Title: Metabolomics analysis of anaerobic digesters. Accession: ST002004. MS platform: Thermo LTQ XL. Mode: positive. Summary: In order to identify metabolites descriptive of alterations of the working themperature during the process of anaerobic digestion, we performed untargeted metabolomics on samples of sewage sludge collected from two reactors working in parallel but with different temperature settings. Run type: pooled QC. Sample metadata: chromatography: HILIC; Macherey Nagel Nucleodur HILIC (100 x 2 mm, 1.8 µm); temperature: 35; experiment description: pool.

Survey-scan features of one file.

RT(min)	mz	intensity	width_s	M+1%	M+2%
15.51	82.026	9.8e3	8	-	-
15.51	83.060	8.5e3	7	-	-
15.52	166.113	1.8e4	30	-	-
15.54	325.073	2.3e4	12	-	-
15.54	256.947	1.2e4	18	-	-
15.54	217.105	1.1e4	8	-	-
15.55	326.066	2.3e4	7	-	-
15.55	255.940	8.5e3	8	-	-
15.57	118.086	2.7e4	10	-	-
15.57	146.980	1.8e4	20	-	-
15.57	309.098	1.2e4	14	-	-
15.57	185.021	9.2e3	5	-	-
15.57	162.989	8.1e3	12	-	-
15.58	104.992	2.1e4	14	-	-
15.58	157.999	8.0e3	7	-	-
15.60	105.042	1.9e4	6	-	-
15.60	139.986	1.0e4	11	-	-
15.60	166.116	7.9e3	8	-	-
15.61	165.109	3.3e5	17	-	-
15.61	572.942	9.5e3	11	-	-
15.63	158.996	3.5e5	4	-	-
15.63	74.096	2.5e5	4	-	-
15.63	81.987	4.0e4	24	-	-
15.63	288.118	1.4e4	34	-	-
15.64	120.966	6.1e4	56	-	-
15.64	87.091	1.6e4	12	-	-
15.64	191.022	1.4e4	24	-	-
15.64	197.955	1.4e4	7	-	-
15.64	139.992	9.7e3	12	-	-
15.64	172.152	9.2e3	6	-	-
15.66	158.986	1.9e4	16	-	-
15.66	356.472	1.0e4	8	-	-
15.66	261.130	9.5e3	29	-	-
15.66	194.711	9.0e3	127	-	-
15.66	358.367	8.4e3	9	-	-
15.67	166.114	1.9e4	12	-	-
15.67	286.107	1.7e4	16	-	-
15.67	112.895	1.5e4	12	-	-
15.67	163.133	1.2e4	9	-	-
15.69	114.091	2.0e4	6	-	-
15.69	239.106	9.8e3	9	-	-
15.70	96.921	1.6e4	20	-	-
15.70	141.113	8.3e3	7	-	-
15.72	309.098	1.1e4	7	-	-
15.72	158.002	9.4e3	4	-	-
15.75	131.162	2.5e4	55	-	-
15.75	146.093	2.3e4	35	-	-
15.75	198.950	1.5e4	17	-	-
15.75	192.052	1.1e4	21	-	-
15.75	195.122	7.9e3	13	-	-
15.76	200.019	3.4e4	4	21	-
15.76	98.975	2.6e4	12	-	-
15.76	146.980	2.1e4	15	-	-
15.76	286.107	1.7e4	17	-	-
15.77	90.526	1.2e4	14	-	-
15.77	267.172	9.5e3	6	-	-
15.77	502.373	8.1e3	6	-	-
15.79	256.951	1.6e4	8	-	-
15.79	213.934	1.3e4	38	-	-
15.79	507.328	1.1e4	10	-	-
15.79	75.099	7.9e3	4	-	-
15.80	146.094	1.5e4	12	-	-
15.80	193.143	1.2e4	32	-	-
15.80	135.101	1.1e4	10	-	-
15.85	301.984	1.1e4	17	-	-
15.85	310.092	8.0e3	13	-	-
15.86	165.109	3.5e5	10	-	-
15.86	158.996	3.3e5	15	-	-
15.86	286.121	1.7e4	15	-	-
15.86	256.946	1.5e4	15	-	-
15.86	164.092	9.5e3	4	-	-
15.88	242.284	5.9e4	39	-	-
15.88	325.072	2.1e4	6	-	-
15.88	326.068	1.7e4	55	-	-
15.89	141.113	1.1e4	8	-	-
15.89	196.918	1.0e4	29	-	-
15.91	202.056	8.9e3	12	-	-
15.94	239.105	1.2e4	8	-	-
15.94	414.321	8.9e3	12	-	-
15.94	158.989	8.9e3	8	-	-
15.95	356.473	1.4e4	19	-	-
15.95	212.087	1.3e4	26	-	-
15.95	181.981	8.5e3	9	-	-
15.95	117.113	8.1e3	5	-	-
15.97	305.088	1.0e4	12	-	-
15.97	109.076	8.1e3	5	-	-
15.98	139.992	9.1e3	8	-	-
16.01	104.992	2.3e4	16	-	-
16.01	200.031	1.5e4	16	-	-
16.01	200.042	1.4e4	38	-	-
16.01	435.250	1.3e4	44	-	-
16.01	83.060	9.2e3	9	-	-
16.01	228.494	8.2e3	9	-	-
16.03	165.109	3.2e5	8	-	-
16.03	81.988	4.3e4	20	-	-
16.03	200.018	2.8e4	15	-	-
16.03	268.097	2.1e4	26	-	-
16.04	158.012	1.7e5	30	-	-
16.04	200.026	3.2e4	17	-	-
16.04	168.122	1.4e4	45	-	-
